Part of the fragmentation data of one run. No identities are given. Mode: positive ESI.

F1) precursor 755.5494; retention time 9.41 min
> 20 %: 738.510; 737.510; 679.467; 622.416; 621.428; 563.388; 505.339; 447.299; 390.259; 389.254; 371.253; 175.132; 157.104; 117.093; 115.073

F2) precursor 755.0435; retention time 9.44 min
> 20 %: 737.525; 679.461; 621.418; 563.377; 561.377; 506.325; 505.340; 447.297; 389.255; 337.112; 186.126; 175.137; 157.104; 117.091; 99.085

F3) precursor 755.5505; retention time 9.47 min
> 20 %: 505.343; 448.297; 447.299; 389.256; 337.112; 233.180; 175.134; 157.127; 157.106; 117.091; 115.080

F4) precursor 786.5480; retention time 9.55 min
≤ 5 %: 737.510; 563.387; 505.348; 447.296; 337.112; 233.175; 186.126; 175.136; 157.090 | > 20 %: 786.548

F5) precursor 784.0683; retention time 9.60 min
> 20 %: 737.516; 679.467; 622.424; 621.416; 621.391; 564.377; 563.384; 505.342; 447.302; 445.282; 389.255; 337.106; 331.208; 313.198; 186.123; 175.134; 157.123; 117.092

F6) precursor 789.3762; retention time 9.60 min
≤ 5 %: 785.541 | 5–20 %: 789.375; 786.044 | > 20 %: 787.551; 787.048; 786.547

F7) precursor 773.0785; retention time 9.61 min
> 20 %: 737.507; 679.464; 621.426; 564.384; 563.384; 505.340; 447.298; 389.254; 331.210; 313.204; 233.176; 186.126; 175.135; 157.124; 157.106; 117.092; 115.075; 99.083

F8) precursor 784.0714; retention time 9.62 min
> 20 %: 737.517; 726.166; 725.833; 725.510; 698.957; 679.468; 621.425; 564.389; 563.382; 505.340; 447.299; 445.280; 389.256; 337.106; 331.218; 186.126; 117.094; 115.075

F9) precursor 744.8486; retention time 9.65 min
≤ 5 %: 743.008; 742.501; 496.341; 409.282; 233.179; 186.126 | > 20 %: 744.847

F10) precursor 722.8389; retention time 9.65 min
≤ 5 %: 438.296; 175.136; 163.080; 133.085; 108.088 | 5–20 %: 117.092 | > 20 %: 722.836

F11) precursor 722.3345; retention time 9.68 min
5–20 %: 496.834; 233.174; 175.135; 157.123; 115.070 | > 20 %: 722.331; 117.093

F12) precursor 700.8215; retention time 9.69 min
≤ 5 %: 698.961; 337.111; 177.112 | 5–20 %: 698.462; 384.336 | > 20 %: 700.822

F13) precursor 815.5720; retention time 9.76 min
≤ 5 %: 795.549; 737.506; 680.462; 679.478; 621.422; 564.385; 563.383; 505.340; 447.299; 389.253; 186.125; 175.134; 117.092; 99.084 | > 20 %: 815.568

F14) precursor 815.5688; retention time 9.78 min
≤ 5 %: 795.544; 737.508; 679.462; 621.422; 563.389; 505.339; 447.300; 389.257; 337.106; 331.214; 273.184; 215.142; 186.127; 175.133; 157.121; 117.093; 99.083 | > 20 %: 815.567

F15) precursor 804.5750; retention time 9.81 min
> 20 %: 795.549; 745.184; 737.508; 680.472; 679.464; 621.423; 564.384; 563.380; 505.340; 447.297; 389.253; 331.215; 233.176; 186.127; 175.134; 157.105; 117.092; 115.077

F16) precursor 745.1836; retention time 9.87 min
≤ 5 %: 496.327; 117.095 | 5–20 %: 438.792; 409.776; 87.045 | > 20 %: 745.185

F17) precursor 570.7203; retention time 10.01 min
≤ 5 %: 539.268; 365.149; 337.110; 307.104; 290.157; 232.111; 204.097; 203.092; 117.093 | 5–20 %: 175.069 | > 20 %: 570.724

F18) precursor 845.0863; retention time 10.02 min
≤ 5 %: 679.473; 622.449; 621.424; 563.383; 505.338; 447.296; 389.254; 337.108; 215.150; 175.135; 157.104; 117.094 | 5–20 %: 843.580 | > 20 %: 845.090

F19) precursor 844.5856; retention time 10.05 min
≤ 5 %: 795.570; 737.513; 680.463; 621.423; 389.253; 337.105; 157.101 | > 20 %: 844.589

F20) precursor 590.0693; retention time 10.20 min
≤ 5 %: 587.557; 559.015; 249.063; 233.115; 209.034; 203.096; 175.135; 174.076; 155.079 | > 20 %: 590.069

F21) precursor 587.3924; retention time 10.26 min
5–20 %: 409.762; 365.144 | > 20 %: 558.025; 539.282; 505.334; 262.137; 261.138; 249.061; 232.114; 203.092; 174.073; 115.079

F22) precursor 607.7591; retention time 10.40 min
> 20 %: 563.376; 481.232; 447.288; 389.254; 261.138; 249.064; 232.111; 174.074; 155.076

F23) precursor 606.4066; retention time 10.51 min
> 20 %: 603.418; 554.876; 539.272; 505.328; 447.298; 438.291; 409.271; 232.114; 203.093; 174.076; 117.093

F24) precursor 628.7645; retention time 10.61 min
≤ 5 %: 621.422; 563.379; 545.372; 505.335; 503.327; 467.311; 447.298; 409.270; 389.256; 380.253; 331.216; 313.196; 286.883; 233.113; 232.118; 203.094; 174.072 | > 20 %: 628.764

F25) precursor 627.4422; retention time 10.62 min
≤ 5 %: 623.041; 621.419; 560.025; 286.884; 175.074 | 5–20 %: 625.038; 624.383; 563.378; 542.013; 447.296; 409.269; 389.252; 261.141; 232.113; 203.095; 174.072; 155.079 | > 20 %: 624.037

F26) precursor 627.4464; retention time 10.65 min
≤ 5 %: 389.251; 262.137; 115.077 | 5–20 %: 625.038; 624.382; 621.421; 563.368; 542.021; 505.338; 447.295; 409.270; 380.250; 232.116; 203.094; 174.071; 155.081; 117.089 | > 20 %: 624.037

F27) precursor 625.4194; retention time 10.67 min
≤ 5 %: 558.019; 541.011; 477.993; 475.998; 455.990; 415.975; 413.981; 393.973; 331.956 | 5–20 %: 540.009 | > 20 %: 623.036; 622.033

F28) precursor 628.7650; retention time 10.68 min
≤ 5 %: 622.435; 621.423; 563.379; 539.281; 505.337; 496.332; 467.311; 447.295; 438.292; 409.271; 380.750; 380.250; 313.201; 249.064; 232.114; 203.092; 174.069 | > 20 %: 628.763

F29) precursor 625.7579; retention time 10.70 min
≤ 5 %: 559.023; 478.995; 475.996; 455.989; 415.974; 413.979; 393.973; 351.962; 331.955; 289.945; 125.992 | 5–20 %: 624.037; 558.019; 541.011; 540.010; 477.994 | > 20 %: 623.036; 622.033

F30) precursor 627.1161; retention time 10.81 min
≤ 5 %: 625.297; 624.376; 621.412; 560.030; 541.011; 480.002; 447.291; 438.291; 175.134; 157.125; 117.089; 115.078; 99.083 | 5–20 %: 625.042; 623.034; 542.010 | > 20 %: 624.038

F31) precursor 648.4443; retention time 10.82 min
≤ 5 %: 525.358; 496.321; 467.813; 467.316; 448.304; 447.299; 409.270; 389.252; 380.760; 380.243; 338.109; 331.207; 313.199; 186.124; 175.134; 115.078 | > 20 %: 648.445; 337.108

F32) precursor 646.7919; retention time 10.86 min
5–20 %: 429.279; 351.229; 261.133; 204.092 | > 20 %: 621.422; 563.387; 505.339; 467.313; 447.293; 438.288; 409.269; 389.254; 380.245; 337.107; 233.176; 203.094; 175.135; 117.091

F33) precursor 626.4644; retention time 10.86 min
≤ 5 %: 623.377; 622.024; 559.020; 542.014; 540.008; 478.995; 477.994; 476.999; 456.990; 416.978; 414.987; 394.970; 393.973; 331.957; 117.092 | 5–20 %: 541.011 | > 20 %: 624.036; 623.036

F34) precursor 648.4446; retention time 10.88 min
≤ 5 %: 621.420; 563.378; 525.854; 505.338; 496.839; 496.332; 487.341; 467.313; 447.295; 438.290; 429.291; 409.772; 409.268; 389.255; 380.248; 155.079 | 5–20 %: 337.106 | > 20 %: 648.445

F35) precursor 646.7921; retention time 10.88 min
5–20 %: 622.420; 409.765; 233.110; 175.132 | > 20 %: 621.418; 563.380; 525.352; 505.336; 467.316; 447.297; 438.289; 409.269; 389.252; 380.252; 351.228; 337.106; 261.137; 186.125

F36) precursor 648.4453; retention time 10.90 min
≤ 5 %: 621.421; 563.382; 505.339; 496.331; 447.296; 438.789; 438.288; 409.771; 409.267; 389.252; 380.249; 338.112; 203.093; 175.132; 157.105; 117.091 | 5–20 %: 337.108 | > 20 %: 648.445

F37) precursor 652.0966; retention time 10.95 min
≤ 5 %: 648.881; 648.677; 648.349; 621.430; 563.383; 249.061; 247.051; 209.030; 175.137; 117.093 | 5–20 %: 649.781; 649.445; 648.110; 338.113 | > 20 %: 649.112; 648.778; 648.446; 337.107

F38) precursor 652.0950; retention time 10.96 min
≤ 5 %: 648.537; 621.420; 563.373; 505.334; 423.196; 365.145; 337.058; 232.115; 209.037; 174.073 | 5–20 %: 649.778; 648.109; 338.111 | > 20 %: 649.448; 649.115; 648.779; 648.447; 337.105

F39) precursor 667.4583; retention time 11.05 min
≤ 5 %: 621.424; 505.335; 496.340; 447.298; 409.271; 389.255; 186.124; 175.133; 175.068 | 5–20 %: 467.311; 438.291 | > 20 %: 667.459

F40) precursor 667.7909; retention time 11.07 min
≤ 5 %: 621.423; 563.375; 525.355; 505.335; 496.842; 467.817; 467.310; 409.765; 380.749; 313.199; 233.174; 175.136; 157.120 | 5–20 %: 447.294; 438.295; 409.269; 389.257 | > 20 %: 667.792

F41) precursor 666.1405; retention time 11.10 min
> 20 %: 621.421; 563.377; 554.875; 505.333; 496.828; 496.334; 467.311; 447.296; 438.294; 409.770; 409.267; 389.257; 380.252; 351.228; 331.215; 203.094; 175.136; 117.092

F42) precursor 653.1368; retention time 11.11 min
≤ 5 %: 389.247; 233.179; 186.127; 157.122; 87.045 | 5–20 %: 621.424; 563.384; 505.338; 447.297; 175.134; 166.131; 137.109; 117.092; 115.078; 108.088; 99.079 | > 20 %: 338.111; 337.105

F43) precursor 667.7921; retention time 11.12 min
≤ 5 %: 621.421; 563.386; 525.354; 506.344; 505.336; 496.337; 467.810; 467.312; 447.296; 409.770; 409.270; 389.253; 380.248; 233.177; 186.125; 117.093 | 5–20 %: 438.291 | > 20 %: 667.791

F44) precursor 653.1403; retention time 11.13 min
≤ 5 %: 215.147 | 5–20 %: 621.423; 563.387; 506.342; 505.342; 447.290; 389.252; 233.177; 186.123; 175.136; 166.129; 157.122; 137.107; 108.088; 87.045 | > 20 %: 338.110; 337.105; 117.093

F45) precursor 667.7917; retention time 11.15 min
≤ 5 %: 621.418; 563.381; 554.372; 525.351; 505.341; 496.332; 447.297; 438.789; 438.290; 409.771; 409.269; 389.254; 380.247; 351.227; 157.125; 117.091 | 5–20 %: 467.312 | > 20 %: 667.792

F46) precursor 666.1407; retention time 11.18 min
> 20 %: 621.422; 563.378; 525.351; 506.339; 505.340; 496.331; 467.818; 467.311; 448.301; 447.295; 438.791; 438.289; 409.268; 389.254; 380.245; 371.242; 313.201; 117.091

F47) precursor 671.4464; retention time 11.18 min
≤ 5 %: 669.935; 669.435; 668.357; 621.414; 563.373; 541.269; 447.297; 365.141; 286.880; 232.119; 209.035; 203.092 | 5–20 %: 669.129; 667.461 | > 20 %: 668.795; 668.459; 668.126; 667.792

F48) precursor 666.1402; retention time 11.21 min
> 20 %: 621.424; 563.385; 554.371; 525.351; 505.331; 496.336; 467.817; 467.313; 447.295; 438.794; 438.293; 409.270; 389.254; 380.247; 331.215; 313.199; 186.125; 117.092

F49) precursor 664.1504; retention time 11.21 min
> 20 %: 621.422; 563.376; 525.857; 525.351; 505.334; 496.835; 496.333; 467.816; 467.314; 447.301; 438.790; 438.287; 409.271; 389.255; 380.752; 380.250; 351.229; 117.091

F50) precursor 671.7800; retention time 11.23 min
≤ 5 %: 669.424; 668.400; 668.024; 667.731; 621.403; 563.374; 539.276; 505.341; 447.292; 389.250; 286.882; 232.115; 203.097 | 5–20 %: 669.125; 667.793 | > 20 %: 668.794; 668.461; 668.127

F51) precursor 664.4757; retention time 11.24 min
> 20 %: 621.423; 563.381; 506.337; 505.338; 496.335; 467.810; 467.312; 447.294; 438.794; 438.291; 409.772; 409.270; 389.254; 380.250; 371.241; 342.221; 175.136; 117.092

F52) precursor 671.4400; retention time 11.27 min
≤ 5 %: 669.931; 669.459; 668.015; 621.423; 563.372; 307.112; 288.885; 204.092; 175.132; 174.073 | 5–20 %: 669.133; 667.454 | > 20 %: 668.796; 668.461; 668.126; 667.792

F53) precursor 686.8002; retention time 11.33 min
≤ 5 %: 679.457; 621.422; 564.394; 563.368; 554.373; 525.347; 467.824; 438.286; 400.267; 389.255; 351.229; 337.103; 233.176 | 5–20 %: 496.330; 467.314; 409.267; 175.135 | > 20 %: 686.804

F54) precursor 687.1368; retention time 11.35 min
≤ 5 %: 679.469; 621.425; 583.394; 563.388; 525.354; 506.340; 505.338; 496.833; 467.815; 467.312; 447.300; 438.786; 389.255; 380.248; 337.105; 186.130; 175.138 | > 20 %: 687.138

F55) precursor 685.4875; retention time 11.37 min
> 20 %: 680.472; 679.467; 622.428; 621.421; 563.382; 554.378; 505.340; 496.834; 496.330; 467.304; 447.295; 438.789; 438.290; 409.268; 380.249; 351.227; 186.122; 117.091

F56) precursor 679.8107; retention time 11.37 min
5–20 %: 677.461; 677.411; 677.123; 676.799; 621.420; 505.337; 496.331; 467.815; 467.310; 447.300; 338.109; 175.135; 117.093 | > 20 %: 438.287; 409.268; 366.140; 365.137; 337.107

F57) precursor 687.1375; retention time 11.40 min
≤ 5 %: 679.465; 621.417; 563.378; 525.354; 505.336; 467.814; 409.769; 389.253; 186.124; 175.134; 117.090 | 5–20 %: 496.333; 467.312; 447.294; 438.292; 409.268; 380.251 | > 20 %: 687.139

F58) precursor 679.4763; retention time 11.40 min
5–20 %: 677.463; 677.415; 525.856; 525.349; 496.333; 467.311; 409.771; 409.267; 389.254; 380.247; 175.136 | > 20 %: 563.382; 447.296; 438.293; 366.141; 365.138; 338.112; 337.107

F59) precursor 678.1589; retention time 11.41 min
5–20 %: 621.424; 563.377; 525.852; 525.351; 505.342; 389.255; 380.248; 366.143; 338.109; 186.124; 117.092 | > 20 %: 496.335; 467.315; 447.299; 438.291; 409.269; 365.136; 337.108

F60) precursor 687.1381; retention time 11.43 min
≤ 5 %: 679.459; 621.422; 583.396; 563.381; 554.376; 505.337; 496.334; 467.817; 467.311; 447.297; 438.289; 409.771; 409.267; 389.251; 380.251; 351.227; 186.125 | > 20 %: 687.139

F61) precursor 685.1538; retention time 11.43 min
> 20 %: 679.468; 621.422; 563.386; 525.360; 505.336; 496.837; 496.335; 467.815; 467.310; 447.296; 438.792; 438.291; 409.266; 389.255; 380.247; 351.227; 331.214; 117.090

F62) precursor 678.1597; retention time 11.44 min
5–20 %: 563.384; 554.372; 505.337; 467.812; 447.292; 438.788; 409.776; 389.251; 366.141; 351.229; 117.095 | > 20 %: 496.333; 467.311; 438.290; 409.266; 380.251; 365.138; 337.107

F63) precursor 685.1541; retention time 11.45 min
> 20 %: 679.465; 621.422; 563.381; 525.354; 505.336; 496.828; 496.336; 467.313; 447.295; 438.793; 438.292; 409.766; 409.268; 389.252; 380.246; 351.230; 175.135; 117.091

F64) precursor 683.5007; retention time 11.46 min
> 20 %: 679.462; 621.418; 563.382; 525.856; 525.360; 505.340; 496.833; 496.331; 467.813; 467.311; 447.296; 438.290; 409.770; 409.269; 389.250; 380.247; 175.133; 117.090

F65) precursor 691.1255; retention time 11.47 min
≤ 5 %: 688.808; 687.387; 686.806; 680.463; 679.447; 621.421; 505.340; 307.109; 251.066 | 5–20 %: 688.480; 687.140 | > 20 %: 688.141; 687.805; 687.472

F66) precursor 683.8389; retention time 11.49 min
> 20 %: 679.469; 621.423; 563.375; 525.859; 525.348; 505.339; 496.833; 496.335; 467.810; 467.311; 447.294; 438.793; 438.292; 409.773; 409.272; 389.254; 380.247; 233.177

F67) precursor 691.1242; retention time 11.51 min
≤ 5 %: 688.811; 655.359; 621.411; 564.381; 563.383; 365.148; 305.095; 261.138; 249.061; 232.115; 175.133; 175.072; 157.119 | 5–20 %: 688.479; 687.145 | > 20 %: 688.141; 687.808; 687.473

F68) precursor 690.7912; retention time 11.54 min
≤ 5 %: 688.801; 688.479; 687.698; 687.360; 687.267; 687.028; 621.435; 541.278; 447.300; 367.147; 247.048; 203.091; 174.070 | 5–20 %: 686.805 | > 20 %: 688.146; 687.810; 687.473; 687.138

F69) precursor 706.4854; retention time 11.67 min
≤ 5 %: 679.475; 563.382; 525.859; 525.352; 505.333; 496.838; 496.337; 467.810; 438.790; 389.252; 380.243; 366.136; 115.074 | 5–20 %: 467.308; 447.298; 409.268 | > 20 %: 706.486; 365.137

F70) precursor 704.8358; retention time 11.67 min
5–20 %: 621.420; 563.380; 505.338; 496.333; 389.261; 380.245; 366.143; 302.212; 244.167; 157.099; 117.091 | > 20 %: 679.459; 496.832; 467.313; 447.296; 438.290; 409.270; 365.138

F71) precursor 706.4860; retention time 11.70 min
≤ 5 %: 679.455; 563.382; 525.357; 505.335; 496.830; 447.291; 389.255; 380.249; 366.143; 351.226; 186.125; 117.092 | 5–20 %: 621.421; 496.334; 438.293; 409.268; 365.140 | > 20 %: 706.486

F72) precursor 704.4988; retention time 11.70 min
> 20 %: 679.467; 621.422; 563.378; 525.354; 505.337; 496.331; 467.813; 467.308; 447.298; 438.796; 438.290; 409.769; 409.268; 389.257; 380.251; 366.140; 365.137; 313.195

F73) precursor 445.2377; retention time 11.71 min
5–20 %: 399.233; 389.172; 333.113; 315.093; 179.072 | > 20 %: 445.242; 443.338

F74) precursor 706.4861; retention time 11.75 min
≤ 5 %: 679.466; 621.424; 554.376; 525.351; 505.338; 496.328; 467.817; 447.295; 409.776; 380.250; 366.140; 175.134; 117.090 | 5–20 %: 467.310; 438.289; 409.268; 365.137 | > 20 %: 706.484

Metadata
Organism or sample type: Homo sapiens
Mass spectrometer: maXis
Preparation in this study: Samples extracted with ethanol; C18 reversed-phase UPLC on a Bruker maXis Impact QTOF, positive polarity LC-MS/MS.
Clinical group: healthy late preterm infant
Material: skin swab
Method: C18 RP-UPLC maXis Impact positive mode
Accession: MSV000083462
